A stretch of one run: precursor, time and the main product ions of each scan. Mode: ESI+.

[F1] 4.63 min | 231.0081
peak_list:
  193.034: 100.0
  156.068: 55.5
  231.008: 52.4
  194.042: 35.0
  166.023: 7.7

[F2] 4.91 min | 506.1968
peak_list:
  213.956: 100.0
  463.155: 80.2
  445.145: 72.5
  269.982: 46.3
  226.940: 36.0
  443.127: 33.5
  195.945: 19.2
  506.196: 18.1
  208.930: 10.0
  389.118: 9.8
  188.925: 7.5
  461.139: 7.2
  307.135: 6.7
  387.103: 6.5
  170.914: 5.5
  231.029: 5.0
  309.153: 4.7
  302.847: 4.5

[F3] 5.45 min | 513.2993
peak_list:
  513.298: 100.0
  270.160: 13.5
  223.053: 10.0
  266.130: 9.4
  269.152: 8.5
  207.854: 6.7
  243.857: 6.0

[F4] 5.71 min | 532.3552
peak_list:
  375.172: 100.0
  431.234: 52.4
  319.109: 45.1
  487.300: 41.9
  532.355: 36.2
  263.046: 14.7
  477.260: 3.5
  161.861: 3.0

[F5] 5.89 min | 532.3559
peak_list:
  375.172: 100.0
  431.234: 41.6
  319.110: 39.1
  532.358: 30.5
  487.297: 26.8
  263.046: 18.9
  283.742: 4.7
  97.008: 3.5
  141.828: 3.3

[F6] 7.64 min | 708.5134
peak_list:
  495.266: 100.0
  439.203: 48.9
  607.392: 47.3
  551.328: 42.1
  663.454: 35.1
  383.141: 32.6
  327.079: 13.3
  160.975: 3.9
  129.063: 3.1

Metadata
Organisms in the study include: Pseudomonas, Bacillus
Instrument: Q Exactive
Sample: medium: LB agar; time: 72 h
Study: Pseud Bac timecourse 2
Repository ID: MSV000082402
